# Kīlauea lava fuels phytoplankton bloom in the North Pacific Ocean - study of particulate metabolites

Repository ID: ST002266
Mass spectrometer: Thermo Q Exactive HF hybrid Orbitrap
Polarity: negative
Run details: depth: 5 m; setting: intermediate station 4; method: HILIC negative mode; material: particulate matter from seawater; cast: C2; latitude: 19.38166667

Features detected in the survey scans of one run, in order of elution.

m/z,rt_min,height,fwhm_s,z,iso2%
473.8272,8.76,1.1e5,23,-,-
338.8219,8.78,1.3e5,13,-,-
376.8668,8.80,1.6e5,26,-,-
198.7984,8.80,8.8e4,13,-,-
282.7122,8.81,1.5e5,28,-,-
227.7223,8.81,1.2e5,5,-,-
61.0169,8.84,2.3e5,10,-,-
136.9084,8.84,1.0e5,8,-,-
475.8250,8.84,9.7e4,7,-,-
111.0189,8.84,9.5e4,52,-,-
109.0049,8.84,8.5e4,9,-,-
61.1147,8.86,3.5e5,22,-,-
202.8204,8.86,1.2e5,27,-,-
366.6453,8.86,1.1e5,15,-,-
78.7374,8.86,1.0e5,23,-,-
77.9684,8.87,1.4e5,45,-,-
260.8115,8.87,1.0e5,20,-,-
196.0644,8.87,9.3e4,13,-,-
139.0156,8.89,2.8e5,13,-,-
200.8225,8.89,1.9e5,40,-,-
324.7250,8.89,1.0e5,17,-,-
280.7143,8.90,3.0e5,30,-,-
320.7294,8.90,2.0e5,19,-,-
138.9063,8.90,1.1e5,38,-,-
60.9748,8.90,1.1e5,7,-,-
346.7085,8.90,9.4e4,5,-,-
178.8475,8.90,9.0e4,10,-,-
176.8490,8.90,8.3e4,9,-,-
284.2680,8.92,1.0e5,8,-,-
448.5568,8.94,2.5e5,22,-,-
446.5589,8.94,1.9e5,26,-,-
444.5609,8.94,1.3e5,20,-,-
450.5545,8.95,1.7e5,25,-,-
198.8246,8.95,1.0e5,15,-,-
384.6430,8.97,1.7e5,5,-,-
452.8284,8.97,1.5e5,7,-,-
386.6411,8.97,9.6e4,21,-,-
382.6450,8.97,9.3e4,6,-,-
318.7313,8.97,8.2e4,4,-,-
364.6474,8.97,7.3e4,7,-,-
322.7274,8.98,2.0e5,18,-,-
258.8137,8.98,1.8e5,27,-,-
179.8436,8.98,1.6e5,19,-,-
61.0169,8.98,1.6e5,4,-,-
78.9657,8.98,1.2e5,28,-,-
187.0830,9.00,2.2e5,10,-,-
60.9668,9.00,1.0e5,4,-,-
268.0713,9.01,1.3e5,22,-,-
454.8261,9.01,7.9e4,7,-,-
256.8159,9.01,6.5e4,6,-,-
144.0769,9.03,2.3e5,9,-,-
227.7230,9.04,1.2e5,13,-,-
136.9084,9.04,9.5e4,14,-,-
311.6981,9.04,6.2e4,8,-,-
84.0079,9.06,7.4e4,17,-,-
61.0269,9.07,2.1e5,55,-,-
117.0397,9.07,1.2e5,42,-,-
102.0549,9.07,1.1e5,23,-,-
102.9876,9.09,2.7e5,44,-,-
269.0079,9.09,1.1e5,4,-,-
199.1699,9.09,6.7e4,8,-,-
60.8694,9.11,3.3e5,12,-,-
76.9902,9.11,3.0e5,64,-,-
61.0274,9.11,1.5e5,18,-,-
118.9651,9.11,5.8e4,12,-,-
121.0284,9.12,1.4e5,50,-,-
258.7824,9.12,1.2e5,15,-,-
218.8959,9.12,1.0e5,13,-,-
560.8759,9.12,8.2e4,15,-,-
60.9740,9.14,1.4e5,17,-,-
114.0549,9.15,1.1e5,12,-,-
61.0085,9.15,1.0e5,6,-,-
60.9789,9.15,1.0e5,13,-,-
239.1401,9.15,9.6e4,26,-,-
72.9919,9.15,8.8e4,7,-,-
268.7398,9.15,7.2e4,10,-,-
134.9596,9.17,3.2e5,20,-,-
148.9610,9.17,1.5e5,22,-,-
151.0253,9.17,1.4e5,10,-,-
140.9646,9.17,6.6e4,7,-,-
210.0592,9.18,2.7e5,18,-,-
121.0989,9.18,1.5e5,14,-,-
61.0098,9.18,1.3e5,11,-,-
115.0390,9.18,1.0e5,22,-,-
98.0236,9.18,8.8e4,31,-,-
61.0367,9.18,7.4e4,9,-,-
242.1035,9.20,6.5e4,24,-,-
61.0021,9.21,3.6e5,6,-,-
61.1147,9.21,3.5e5,7,-,-
60.8694,9.21,3.4e5,6,-,-
75.9934,9.21,2.8e5,76,-,-
282.0846,9.21,1.5e5,11,-,-
133.9841,9.21,9.8e4,27,-,-
283.6374,9.23,8.8e4,46,-,-
206.9521,9.23,8.6e4,14,-,-
117.0182,9.23,4.6e4,9,-,-
117.0910,9.23,4.5e4,8,-,-
257.7336,9.24,2.8e5,6,-,-
259.7317,9.24,2.6e5,6,-,-
261.7296,9.24,1.0e5,7,-,-
89.0232,9.24,9.5e4,18,-,-
88.0028,9.24,7.2e4,17,-,-
116.9275,9.26,2.1e5,15,-,-
201.1127,9.26,1.6e5,6,-,-
60.9570,9.26,1.4e5,7,-,-
350.8674,9.26,1.3e5,10,-,-
211.7861,9.26,1.2e5,6,-,-
134.9809,9.26,1.1e5,15,-,-
171.1383,9.26,8.0e4,31,-,-
211.2815,9.26,7.4e4,15,-,-
165.0186,9.27,1.5e5,23,-,-
127.8963,9.27,1.2e5,9,-,-
190.9744,9.27,1.1e5,13,-,-
176.8166,9.29,2.7e5,10,-,-
83.0239,9.29,2.5e5,6,-,-
213.7835,9.29,2.4e5,6,-,-
109.0397,9.29,1.8e5,8,-,-
215.7812,9.29,1.7e5,6,-,-
61.0359,9.29,1.4e5,15,-,-
152.0345,9.29,8.9e4,22,-,-
173.0813,9.29,7.0e4,21,-,-
180.8124,9.31,2.0e5,11,-,-
125.8991,9.32,2.4e5,14,-,-
194.9054,9.32,1.2e5,14,-,-
154.0865,9.32,4.7e4,7,-,-
136.8766,9.34,1.6e5,14,-,-
96.9837,9.34,1.0e5,25,-,-
283.6295,9.37,6.9e4,25,-,-
138.8744,9.38,1.7e5,11,-,-
208.9401,9.38,8.0e4,6,-,-
152.9469,9.38,7.9e4,18,-,-
60.9790,9.38,6.9e4,8,-,-
61.0169,9.40,2.2e5,13,-,-
129.0911,9.40,8.2e4,15,-,-
414.1634,9.40,8.1e4,14,-,-
210.9378,9.40,6.8e4,5,-,-
171.8308,9.41,2.9e5,24,-,-
60.9666,9.41,2.0e5,7,-,-
61.0035,9.41,1.7e5,17,-,-
335.0176,9.41,1.1e5,13,-,-
168.8355,9.41,9.5e4,18,-,-
210.7854,9.41,5.4e4,9,-,-
199.1699,9.41,4.7e4,16,-,-
284.2680,9.44,8.8e4,39,-,-
173.8281,9.44,7.4e4,31,-,-
152.9259,9.44,6.7e4,31,-,-
166.9273,9.44,6.0e4,15,-,-
130.9562,9.44,5.4e4,20,-,-
112.9982,9.44,4.7e4,6,-,-
333.0197,9.46,1.4e5,12,-,-
182.9296,9.46,1.2e5,15,-,-
180.0661,9.46,8.2e4,17,-,-
137.8909,9.46,7.3e4,24,-,-
184.9267,9.46,7.2e4,14,-,-
60.8694,9.47,3.1e5,7,-,-
150.9496,9.47,1.0e5,23,-,-
227.7234,9.47,9.1e4,10,-,-
212.8727,9.47,5.5e4,8,-,-
170.8326,9.49,1.4e5,24,-,-
239.1133,9.49,5.0e4,13,-,-
217.0296,9.51,1.3e5,13,-,-
84.0079,9.51,6.6e4,7,-,-
331.0479,9.51,6.1e4,5,-,-
211.2815,9.52,6.5e4,11,-,-
159.9046,9.54,3.6e5,29,-,-
60.9740,9.54,8.2e4,14,-,-
168.8316,9.54,6.1e4,18,-,-
215.0326,9.55,3.2e5,14,-,-
135.8938,9.55,1.8e5,42,-,-
60.9799,9.55,9.8e4,12,-,-
227.7255,9.55,9.5e4,36,-,-
101.0233,9.55,8.4e4,27,-,-
150.0552,9.57,1.1e5,18,-,-
299.0985,9.57,9.5e4,12,-,-
234.8986,9.57,5.8e4,7,-,-
136.8798,9.58,1.6e5,6,-,-
126.9026,9.58,1.4e5,11,-,-
109.0397,9.58,1.1e5,9,-,-
190.8765,9.58,1.0e5,43,-,-
292.0705,9.58,8.5e4,12,-,-
442.9362,9.58,6.9e4,9,-,-
161.0448,9.60,6.1e4,9,-,-
440.9387,9.60,5.7e4,7,-,-
162.8383,9.60,5.6e4,12,-,-
61.0099,9.61,7.7e4,18,-,-
239.1401,9.61,7.1e4,14,-,-
159.0659,9.61,4.8e4,11,-,-
225.8127,9.63,2.6e5,22,-,-
245.0862,9.63,1.7e5,23,-,-
186.8821,9.63,1.5e5,58,-,-
338.0059,9.63,1.5e5,19,-,-
138.8592,9.63,1.4e5,44,-,-
213.0736,9.63,1.3e5,8,-,-
210.8401,9.63,7.7e4,15,-,-
189.8801,9.63,7.1e4,13,-,-
190.9000,9.63,5.9e4,13,-,-
204.8484,9.64,1.6e5,24,-,-
231.9042,9.64,1.3e5,10,-,-
166.8347,9.64,1.2e5,37,-,-
175.8394,9.64,9.2e4,27,-,-
